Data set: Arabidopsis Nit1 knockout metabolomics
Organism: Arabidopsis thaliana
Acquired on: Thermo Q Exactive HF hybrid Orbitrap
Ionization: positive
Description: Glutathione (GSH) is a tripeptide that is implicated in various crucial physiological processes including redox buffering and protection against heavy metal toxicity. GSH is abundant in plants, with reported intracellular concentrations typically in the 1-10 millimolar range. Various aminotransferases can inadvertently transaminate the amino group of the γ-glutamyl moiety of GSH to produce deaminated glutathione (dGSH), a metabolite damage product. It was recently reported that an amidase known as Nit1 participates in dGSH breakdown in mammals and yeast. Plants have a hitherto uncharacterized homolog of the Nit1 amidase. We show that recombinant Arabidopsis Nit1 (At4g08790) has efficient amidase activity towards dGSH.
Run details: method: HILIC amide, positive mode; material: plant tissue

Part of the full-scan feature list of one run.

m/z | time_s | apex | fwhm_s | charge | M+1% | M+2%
72.0809 | 667 | 8.8e5 | 9 | - | - | -
74.0965 | 668 | 2.7e6 | 3 | - | - | -
84.0445 | 668 | 2.0e6 | 7 | - | - | -
61.0399 | 669 | 1.3e6 | 1 | - | - | -
128.0707 | 670 | 5.5e5 | 6 | - | - | -
84.9598 | 670 | 1.8e6 | 3 | - | - | -
141.0005 | 672 | 2.4e6 | 96 | - | - | -
77.0390 | 672 | 8.0e5 | 54 | - | - | -
84.0446 | 672 | 1.6e6 | 2 | - | - | -
129.1387 | 673 | 1.2e6 | 2 | - | - | -
84.9598 | 673 | 1.6e6 | 12 | - | - | -
72.0809 | 674 | 9.0e5 | 26 | - | - | -
74.0602 | 674 | 7.5e5 | 60 | - | - | -
90.0551 | 674 | 6.0e5 | 38 | - | - | -
102.0551 | 674 | 1.4e6 | 10 | - | - | -
84.0445 | 676 | 2.0e6 | 6 | - | - | -
118.0653 | 676 | 1.7e6 | 4 | - | - | -
74.0602 | 676 | 7.0e5 | 9 | - | - | -
128.0707 | 676 | 6.5e5 | 2 | - | - | -
163.1330 | 676 | 2.4e6 | 46 | - | - | -
118.0864 | 678 | 3.7e6 | 14 | - | - | -
129.1387 | 678 | 1.3e6 | 4 | - | - | -
74.0965 | 678 | 2.4e6 | 5 | - | - | -
128.0707 | 679 | 6.8e5 | 3 | - | - | -
118.0653 | 681 | 1.7e6 | 12 | - | - | -
129.1387 | 681 | 1.2e6 | 5 | - | - | -
74.0965 | 682 | 2.6e6 | 6 | - | - | -
61.0399 | 682 | 1.7e6 | 19 | - | - | -
84.0445 | 684 | 2.1e6 | 8 | - | - | -
129.1387 | 684 | 1.1e6 | 2 | - | - | -
79.0213 | 684 | 7.9e5 | 25 | - | - | -
118.0865 | 685 | 2.9e6 | 2 | - | - | -
84.9598 | 687 | 1.2e6 | 7 | - | - | -
102.0551 | 688 | 1.4e6 | 8 | - | - | -
123.0554 | 690 | 7.7e5 | 13 | - | - | -
98.0602 | 691 | 5.6e5 | 7 | - | - | -
132.0479 | 692 | 1.0e6 | 79 | - | - | -
259.1478 | 693 | 1.4e6 | 87 | 1 | 14 | -
84.9598 | 693 | 1.1e6 | 4 | - | - | -
181.0860 | 694 | 5.6e5 | 115 | 1 | 13 | -
202.1262 | 695 | 1.7e6 | 156 | - | - | -
128.0707 | 695 | 7.2e5 | 48 | - | - | -
84.0445 | 695 | 2.0e6 | 12 | - | - | -
204.2266 | 695 | 9.1e5 | 33 | - | - | -
118.0864 | 695 | 3.6e6 | 16 | - | - | -
74.0965 | 695 | 2.2e6 | 6 | - | - | -
102.0551 | 695 | 1.4e6 | 8 | - | - | -
191.1215 | 695 | 9.9e5 | 68 | - | - | -
148.0593 | 695 | 9.3e5 | 178 | - | - | -
214.1019 | 697 | 1.0e6 | 90 | - | - | -
84.9598 | 697 | 9.9e5 | 20 | - | - | -
77.0390 | 697 | 7.6e5 | 40 | - | - | -
125.9864 | 697 | 1.5e6 | 2 | - | - | -
141.9588 | 697 | 6.4e5 | 76 | - | - | -
141.0005 | 700 | 2.5e6 | 88 | - | - | -
130.0500 | 700 | 5.2e6 | 138 | - | - | -
125.9864 | 700 | 1.9e6 | 5 | - | - | -
84.0445 | 701 | 1.7e6 | 7 | - | - | -
61.0400 | 701 | 1.5e6 | 4 | - | - | -
98.0602 | 702 | 5.5e5 | 5 | - | - | -
74.0965 | 702 | 2.5e6 | 4 | - | - | -
132.0479 | 702 | 9.1e5 | 23 | 1 | 4 | -
79.0213 | 702 | 7.3e5 | 6 | - | - | -
72.0809 | 703 | 7.4e5 | 42 | 1 | 5 | -
125.9864 | 704 | 1.5e6 | 5 | - | - | -
61.0399 | 705 | 1.8e6 | 6 | - | - | -
116.0708 | 707 | 6.6e5 | 73 | - | - | -
118.0864 | 707 | 3.6e6 | 7 | 1 | 6 | -
79.0213 | 707 | 8.3e5 | 17 | - | - | -
123.0554 | 707 | 7.3e5 | 17 | - | - | -
163.1330 | 709 | 2.5e6 | 9 | - | - | -
84.0446 | 710 | 1.6e6 | 3 | - | - | -
84.0445 | 711 | 1.8e6 | 3 | - | - | -
102.0551 | 711 | 1.2e6 | 3 | - | - | -
146.0812 | 711 | 7.4e5 | 89 | - | - | -
74.0965 | 712 | 2.5e6 | 10 | - | - | -
125.9864 | 712 | 1.3e6 | 5 | - | - | -
125.9864 | 714 | 1.1e6 | 2 | - | - | -
214.0777 | 716 | 1.0e6 | 121 | - | - | -
77.0390 | 716 | 6.9e5 | 3 | - | - | -
163.1330 | 716 | 2.5e6 | 8 | - | - | -
123.0554 | 717 | 6.1e5 | 6 | - | - | -
102.1279 | 717 | 5.5e5 | 15 | - | - | -
84.0445 | 719 | 1.4e6 | 2 | - | - | -
77.0390 | 720 | 6.9e5 | 9 | 1 | 8 | -
74.0965 | 722 | 2.5e6 | 6 | - | - | -
61.0399 | 722 | 1.9e6 | 10 | - | - | -
84.0445 | 722 | 1.6e6 | 6 | - | - | -
236.0742 | 723 | 8.7e5 | 164 | - | - | -
118.0653 | 726 | 1.6e6 | 3 | - | - | -
84.0445 | 726 | 1.4e6 | 1 | - | - | -
61.0400 | 727 | 1.6e6 | 3 | - | - | -
84.0446 | 727 | 1.4e6 | 2 | - | - | -
79.0213 | 727 | 7.4e5 | 8 | - | - | -
132.0479 | 727 | 7.2e5 | 51 | - | - | -
77.0390 | 728 | 6.3e5 | 15 | - | - | -
118.0653 | 728 | 1.6e6 | 3 | - | - | -
84.0445 | 728 | 1.4e6 | 3 | - | - | -
118.0864 | 731 | 3.4e6 | 30 | - | - | -
74.0965 | 731 | 2.5e6 | 6 | - | - | -
123.0554 | 731 | 6.9e5 | 13 | - | - | -
128.0707 | 731 | 5.7e5 | 28 | - | - | -
118.0653 | 733 | 1.6e6 | 4 | - | - | -
118.0653 | 735 | 1.9e6 | 2 | - | - | -
61.0399 | 735 | 1.9e6 | 11 | - | - | -
84.0445 | 735 | 1.5e6 | 14 | - | - | -
106.0500 | 735 | 5.5e5 | 7 | - | - | -
79.0213 | 737 | 5.7e5 | 5 | - | - | -
74.0965 | 738 | 2.2e6 | 6 | - | - | -
61.0399 | 740 | 1.6e6 | 3 | - | - | -
102.0551 | 740 | 7.9e5 | 3 | - | - | -
107.9669 | 740 | 6.4e5 | 21 | - | - | -
74.0965 | 742 | 2.4e6 | 3 | - | - | -
61.0399 | 742 | 1.8e6 | 2 | 1 | 1 | -
90.0551 | 742 | 5.5e5 | 72 | - | - | -
79.0213 | 742 | 6.8e5 | 21 | - | - | -
74.0602 | 742 | 5.7e5 | 44 | - | - | -
118.0653 | 743 | 1.9e6 | 7 | - | - | -
118.0864 | 746 | 3.2e6 | 4 | - | - | -
84.0445 | 746 | 1.2e6 | 9 | - | - | -
123.0554 | 746 | 5.6e5 | 6 | - | - | -
107.9669 | 749 | 7.4e5 | 3 | - | - | -
102.0551 | 749 | 7.3e5 | 2 | - | - | -
77.0390 | 749 | 6.7e5 | 11 | 1 | 5 | -
146.1653 | 750 | 4.1e6 | 5 | - | - | -
107.9669 | 750 | 7.4e5 | 1 | - | - | -
74.0965 | 751 | 2.4e6 | 8 | - | - | -
118.0652 | 751 | 1.9e6 | 11 | - | - | -
72.0809 | 751 | 5.7e5 | 6 | - | - | -
163.1330 | 753 | 2.5e6 | 23 | - | - | -
214.1020 | 753 | 8.1e5 | 26 | - | - | -
146.1654 | 754 | 3.5e6 | 5 | - | - | -
72.0809 | 754 | 5.5e5 | 9 | - | - | -
107.9669 | 755 | 7.8e5 | 5 | - | - | -
158.0272 | 756 | 4.5e6 | 4 | - | - | -
102.1279 | 757 | 7.0e5 | 33 | - | - | -
118.0864 | 758 | 2.7e6 | 16 | - | - | -
118.0653 | 758 | 1.8e6 | 5 | - | - | -
74.0965 | 758 | 2.2e6 | 7 | - | - | -
107.9669 | 759 | 8.7e5 | 7 | - | - | -
84.0445 | 760 | 1.4e6 | 5 | - | - | -
74.0965 | 761 | 2.2e6 | 8 | - | - | -
116.0708 | 761 | 6.8e5 | 14 | - | - | -
158.0272 | 762 | 5.1e6 | 10 | - | - | -
77.0390 | 762 | 6.3e5 | 8 | 1 | 4 | -
74.0965 | 762 | 2.1e6 | 3 | - | - | -
84.0445 | 762 | 1.1e6 | 6 | - | - | -
77.0389 | 765 | 6.5e5 | 5 | - | - | -
107.9669 | 765 | 8.3e5 | 4 | - | - | -
61.0399 | 766 | 1.7e6 | 10 | - | - | -
146.1653 | 767 | 2.9e6 | 5 | - | - | -
118.0653 | 767 | 1.9e6 | 7 | - | - | -
84.0445 | 767 | 1.1e6 | 5 | - | - | -
158.0272 | 769 | 5.4e6 | 3 | - | - | -
163.1330 | 769 | 2.4e6 | 7 | - | - | -
214.0993 | 769 | 8.2e5 | 4 | - | - | -
77.0390 | 769 | 7.1e5 | 6 | - | - | -
88.0759 | 770 | 5.0e6 | 3 | - | - | -
74.0966 | 770 | 1.6e6 | 3 | - | - | -
107.9669 | 771 | 9.4e5 | 9 | - | - | -
102.1278 | 772 | 8.1e5 | 3 | - | - | -
146.1653 | 773 | 2.6e6 | 15 | - | - | -
116.0707 | 773 | 6.7e5 | 6 | - | - | -
233.1862 | 773 | 6.2e5 | 103 | - | - | -
118.0653 | 774 | 1.8e6 | 11 | - | - | -
84.0445 | 774 | 1.2e6 | 10 | - | - | -
74.0965 | 774 | 2.2e6 | 9 | - | - | -
102.1279 | 775 | 7.6e5 | 3 | - | - | -
61.0399 | 777 | 1.6e6 | 14 | - | - | -
102.0551 | 778 | 7.0e5 | 10 | - | - | -
158.0272 | 778 | 5.0e6 | 34 | - | - | -
107.9669 | 778 | 8.7e5 | 8 | - | - | -
118.0865 | 779 | 1.9e6 | 2 | - | - | -
77.0389 | 779 | 6.8e5 | 6 | - | - | -
118.0652 | 781 | 1.9e6 | 2 | - | - | -
102.0551 | 781 | 6.2e5 | 18 | - | - | -
163.1330 | 781 | 2.4e6 | 13 | - | - | -
116.0707 | 783 | 7.3e5 | 9 | - | - | -
90.0551 | 783 | 5.8e5 | 24 | - | - | -
74.0965 | 783 | 2.0e6 | 2 | - | - | -
102.1278 | 783 | 8.1e5 | 1 | - | - | -
77.0389 | 785 | 5.6e5 | 5 | - | - | -
118.0652 | 785 | 1.9e6 | 5 | - | - | -
102.1279 | 786 | 7.5e5 | 4 | - | - | -
88.0758 | 787 | 4.8e6 | 6 | - | - | -
74.0965 | 787 | 1.8e6 | 4 | - | - | -
61.0399 | 787 | 1.5e6 | 7 | - | - | -
84.0445 | 787 | 1.0e6 | 4 | - | - | -
102.1278 | 788 | 7.4e5 | 2 | - | - | -
107.9669 | 788 | 9.3e5 | 4 | - | - | -
74.0965 | 789 | 1.7e6 | 3 | - | - | -
84.0445 | 789 | 1.1e6 | 4 | - | - | -
84.0446 | 791 | 9.9e5 | 2 | - | - | -
118.0652 | 791 | 1.9e6 | 5 | - | - | -
61.0399 | 791 | 1.4e6 | 2 | - | - | -
147.0765 | 792 | 8.0e5 | 72 | - | - | -
74.0965 | 792 | 1.9e6 | 4 | - | - | -
88.0758 | 794 | 4.9e6 | 3 | - | - | -
102.1278 | 794 | 9.2e5 | 8 | - | - | -
118.0863 | 795 | 1.8e6 | 5 | - | - | -
74.0965 | 795 | 1.8e6 | 1 | - | - | -
61.0399 | 795 | 1.5e6 | 2 | - | - | -
84.0445 | 795 | 1.2e6 | 11 | - | - | -
116.0707 | 795 | 7.3e5 | 11 | - | - | -
88.0758 | 796 | 4.9e6 | 4 | - | - | -
88.0758 | 797 | 4.8e6 | 8 | - | - | -
74.0965 | 797 | 1.7e6 | 2 | - | - | -
74.0965 | 798 | 1.6e6 | 3 | - | - | -
61.0399 | 799 | 1.4e6 | 4 | - | - | -
163.1330 | 800 | 2.5e6 | 40 | - | - | -
118.0652 | 800 | 1.9e6 | 10 | - | - | -
107.9669 | 800 | 9.0e5 | 8 | - | - | -
61.0399 | 800 | 1.3e6 | 8 | - | - | -
102.1278 | 800 | 8.9e5 | 4 | - | - | -
74.0965 | 804 | 1.6e6 | 9 | - | - | -
116.0707 | 804 | 6.9e5 | 11 | - | - | -
102.1279 | 804 | 8.7e5 | 5 | - | - | -
118.0652 | 808 | 1.9e6 | 9 | - | - | -
88.0758 | 809 | 4.6e6 | 9 | - | - | -
84.0445 | 809 | 1.1e6 | 2 | 1 | 6 | -
107.9669 | 809 | 9.7e5 | 12 | - | - | -
102.1279 | 809 | 8.6e5 | 4 | - | - | -
92.0370 | 809 | 7.1e5 | 7 | 1 | 3 | -
61.0399 | 810 | 1.4e6 | 4 | - | - | -
77.0389 | 811 | 6.2e5 | 2 | - | - | -
74.0965 | 813 | 1.4e6 | 7 | - | - | -
102.1279 | 813 | 8.4e5 | 5 | - | - | -
61.0399 | 814 | 1.5e6 | 12 | - | - | -
84.0445 | 814 | 1.0e6 | 7 | - | - | -
214.1020 | 815 | 7.4e5 | 38 | - | - | -
107.9669 | 817 | 7.6e5 | 4 | - | - | -
102.1278 | 817 | 7.9e5 | 2 | - | - | -
88.0758 | 818 | 4.4e6 | 6 | - | - | -
84.0445 | 818 | 1.1e6 | 8 | - | - | -
92.0370 | 818 | 6.5e5 | 4 | - | - | -
88.0759 | 819 | 3.9e6 | 2 | - | - | -
116.0707 | 820 | 7.3e5 | 9 | - | - | -
61.0399 | 822 | 1.4e6 | 6 | - | - | -
84.0445 | 822 | 9.7e5 | 1 | 1 | 7 | -
74.0965 | 823 | 1.3e6 | 2 | 1 | 6 | -
92.0370 | 823 | 9.2e5 | 3 | - | - | -
116.0707 | 823 | 7.5e5 | 3 | - | - | -
118.0652 | 824 | 1.9e6 | 2 | - | - | -
84.0445 | 825 | 9.9e5 | 4 | - | - | -
92.0370 | 825 | 8.6e5 | 1 | 1 | 7 | -
116.0707 | 827 | 6.6e5 | 2 | - | - | -
118.0652 | 827 | 1.9e6 | 7 | - | - | -
158.0272 | 828 | 5.3e6 | 25 | - | - | -
163.1330 | 828 | 2.4e6 | 22 | - | - | -
141.0005 | 828 | 2.0e6 | 83 | - | - | -
214.0992 | 828 | 8.3e5 | 5 | - | - | -
77.0390 | 828 | 6.0e5 | 11 | - | - | -
118.0865 | 829 | 1.0e6 | 2 | - | - | -
74.0965 | 830 | 1.3e6 | 6 | - | - | -
106.0500 | 830 | 5.7e5 | 10 | - | - | -
118.0652 | 830 | 2.0e6 | 3 | - | - | -
116.0707 | 831 | 7.5e5 | 6 | - | - | -
88.0758 | 832 | 4.1e6 | 8 | - | - | -
84.0445 | 832 | 1.0e6 | 7 | - | - | -
102.1279 | 832 | 8.3e5 | 5 | - | - | -
92.0370 | 835 | 9.8e5 | 3 | - | - | -
116.0707 | 835 | 6.6e5 | 6 | - | - | -
118.0652 | 835 | 2.0e6 | 4 | - | - | -
102.1278 | 836 | 8.2e5 | 3 | - | - | -
118.0652 | 838 | 2.0e6 | 2 | - | - | -
158.0272 | 839 | 4.8e6 | 5 | - | - | -
102.1278 | 839 | 7.1e5 | 1 | - | - | -
73.0649 | 839 | 6.1e5 | 17 | - | - | -
118.0652 | 839 | 2.1e6 | 3 | - | - | -
74.0965 | 839 | 1.3e6 | 3 | - | - | -
84.0445 | 839 | 8.9e5 | 5 | - | - | -
106.0500 | 839 | 6.1e5 | 2 | - | - | -
92.0370 | 840 | 1.0e6 | 2 | - | - | -
73.0649 | 842 | 6.6e5 | 2 | - | - | -
74.0965 | 842 | 1.2e6 | 1 | - | - | -
102.1279 | 843 | 7.8e5 | 3 | - | - | -
83.0605 | 843 | 7.7e5 | 6 | - | - | -
118.0864 | 843 | 7.6e5 | 2 | - | - | -
74.0965 | 844 | 1.2e6 | 1 | - | - | -
88.0758 | 845 | 3.9e6 | 1 | - | - | -
73.0649 | 845 | 7.5e5 | 2 | - | - | -
102.1278 | 845 | 7.4e5 | 5 | 1 | 10 | -
869.8332 | 845 | 7.2e5 | 8 | 1 | 52 | -
106.0500 | 845 | 5.5e5 | 2 | - | - | -
163.1330 | 846 | 2.3e6 | 4 | - | - | -
61.0399 | 846 | 1.1e6 | 2 | - | - | -
74.0965 | 847 | 1.5e6 | 4 | - | - | -
116.0707 | 847 | 7.3e5 | 6 | - | - | -
106.0500 | 847 | 6.1e5 | 3 | - | - | -
77.0389 | 848 | 5.9e5 | 14 | - | - | -
73.0649 | 848 | 8.3e5 | 2 | - | - | -
83.0605 | 849 | 8.5e5 | 15 | - | - | -
88.0758 | 849 | 3.8e6 | 3 | - | - | -
61.0399 | 849 | 1.2e6 | 2 | - | - | -
118.0863 | 849 | 7.8e5 | 6 | - | - | -
106.0500 | 849 | 6.0e5 | 3 | - | - | -
60.0447 | 849 | 5.9e5 | 42 | - | - | -
118.0652 | 850 | 2.2e6 | 5 | - | - | -
74.0965 | 850 | 1.6e6 | 2 | - | - | -
163.1330 | 851 | 2.3e6 | 3 | - | - | -
61.0399 | 851 | 1.1e6 | 5 | - | - | -
158.0272 | 851 | 4.8e6 | 21 | - | - | -
73.0649 | 851 | 8.3e5 | 3 | 1 | 6 | -
88.0758 | 852 | 4.1e6 | 2 | - | - | -
106.0500 | 852 | 5.7e5 | 7 | - | - | -
118.0654 | 853 | 2.0e6 | 2 | - | - | -
102.1278 | 853 | 6.3e5 | 2 | - | - | -
73.0649 | 854 | 8.4e5 | 5 | - | - | -
84.0445 | 854 | 7.9e5 | 2 | - | - | -
92.0370 | 854 | 1.1e6 | 5 | 1 | 8 | -
118.0863 | 854 | 5.6e5 | 2 | - | - | -
74.0965 | 855 | 1.7e6 | 6 | - | - | -
102.1278 | 855 | 6.8e5 | 7 | - | - | -
139.9148 | 855 | 8.8e5 | 18 | - | - | -
92.0370 | 855 | 1.3e6 | 4 | - | - | -
118.0863 | 855 | 6.0e5 | 2 | - | - | -
88.0758 | 856 | 4.1e6 | 4 | - | - | -
84.0445 | 857 | 7.6e5 | 4 | - | - | -
118.0652 | 857 | 2.1e6 | 5 | - | - | -
116.0707 | 857 | 7.6e5 | 17 | - | - | -
61.0399 | 859 | 1.1e6 | 7 | - | - | -
106.0500 | 859 | 6.2e5 | 2 | - | - | -
88.0758 | 860 | 4.2e6 | 3 | - | - | -
74.0965 | 861 | 1.9e6 | 7 | 1 | 5 | -
88.0758 | 862 | 4.3e6 | 3 | - | - | -
163.1330 | 862 | 2.3e6 | 13 | - | - | -
102.1278 | 863 | 5.8e5 | 7 | - | - | -
118.0652 | 863 | 1.9e6 | 6 | - | - | -
88.0758 | 864 | 4.2e6 | 1 | - | - | -
61.0399 | 864 | 9.7e5 | 3 | - | - | -
106.0500 | 864 | 5.6e5 | 2 | - | - | -
84.0445 | 864 | 7.2e5 | 3 | - | - | -
88.0758 | 865 | 4.1e6 | 3 | - | - | -
77.0390 | 865 | 6.1e5 | 11 | - | - | -
61.0399 | 866 | 1.0e6 | 3 | - | - | -
114.0915 | 866 | 5.7e5 | 13 | - | - | -
116.0707 | 867 | 6.6e5 | 2 | - | - | -
118.0653 | 867 | 1.8e6 | 1 | - | - | -
74.0965 | 867 | 1.6e6 | 8 | - | - | -
106.0500 | 867 | 5.8e5 | 3 | - | - | -
61.0399 | 868 | 1.1e6 | 7 | - | - | -
84.0445 | 868 | 6.5e5 | 2 | 1 | 9 | -
101.0792 | 868 | 5.5e5 | 10 | - | - | -
92.0370 | 869 | 1.2e6 | 2 | 1 | 6 | -
116.0707 | 869 | 7.7e5 | 9 | - | - | -
84.0445 | 869 | 7.2e5 | 3 | - | - | -
144.9823 | 870 | 9.4e5 | 54 | - | - | -
118.0652 | 871 | 1.9e6 | 2 | - | - | -
118.0652 | 872 | 1.9e6 | 2 | - | - | -
106.0500 | 872 | 6.3e5 | 3 | - | - | -
101.0791 | 873 | 5.7e5 | 5 | 1 | 3 | -
61.0399 | 875 | 9.0e5 | 4 | - | - | -
88.0758 | 875 | 4.2e6 | 6 | - | - | -
74.0965 | 875 | 1.2e6 | 2 | - | - | -
114.0915 | 875 | 5.8e5 | 10 | - | - | -
92.0370 | 876 | 8.0e5 | 5 | - | - | -
84.0445 | 876 | 6.8e5 | 3 | - | - | -
88.0758 | 876 | 4.0e6 | 1 | - | - | -
118.0652 | 877 | 1.9e6 | 6 | - | - | -
74.0965 | 877 | 1.2e6 | 4 | - | - | -
61.0399 | 879 | 1.0e6 | 6 | - | - | -
144.9823 | 879 | 9.4e5 | 9 | - | - | -
84.0445 | 879 | 6.9e5 | 4 | - | - | -
90.0551 | 879 | 6.1e5 | 10 | - | - | -
163.1330 | 879 | 2.3e6 | 21 | - | - | -
118.0654 | 879 | 1.6e6 | 3 | - | - | -
106.0500 | 879 | 7.8e5 | 3 | - | - | -
144.9823 | 881 | 9.6e5 | 11 | - | - | -
106.0500 | 881 | 7.2e5 | 2 | 1 | 3 | -
88.0758 | 881 | 4.1e6 | 3 | - | - | -
118.0652 | 883 | 1.8e6 | 4 | - | - | -
114.0915 | 883 | 6.4e5 | 6 | - | - | -
116.0707 | 884 | 8.5e5 | 12 | - | - | -
106.0500 | 884 | 6.5e5 | 4 | - | - | -
74.0965 | 885 | 1.1e6 | 6 | - | - | -
61.0399 | 885 | 9.1e5 | 2 | - | - | -
92.0370 | 886 | 1.1e6 | 3 | - | - | -
163.1329 | 886 | 2.2e6 | 4 | - | - | -
74.0965 | 886 | 9.8e5 | 2 | - | - | -
114.0914 | 887 | 6.0e5 | 2 | - | - | -
118.0652 | 887 | 1.8e6 | 9 | - | - | -
101.0794 | 888 | 5.5e5 | 2 | - | - | -
88.0758 | 889 | 4.0e6 | 3 | - | - | -
74.0965 | 889 | 9.6e5 | 3 | - | - | -
114.0915 | 889 | 6.2e5 | 5 | - | - | -
61.0399 | 889 | 9.6e5 | 6 | - | - | -
106.0500 | 890 | 6.4e5 | 3 | - | - | -
130.0501 | 892 | 2.0e6 | 2 | - | - | -
84.0445 | 892 | 6.7e5 | 11 | - | - | -
118.0653 | 892 | 1.6e6 | 2 | - | - | -
74.0965 | 894 | 7.9e5 | 7 | - | - | -
101.0792 | 894 | 5.8e5 | 5 | - | - | -
163.1329 | 895 | 2.2e6 | 7 | - | - | -
114.0915 | 895 | 6.0e5 | 3 | - | - | -
74.0965 | 896 | 8.1e5 | 3 | - | - | -
106.0500 | 896 | 6.0e5 | 3 | 1 | 4 | -
92.0370 | 897 | 8.6e5 | 2 | - | - | -
74.0965 | 898 | 8.6e5 | 3 | - | - | -
106.0500 | 898 | 6.5e5 | 2 | - | - | -
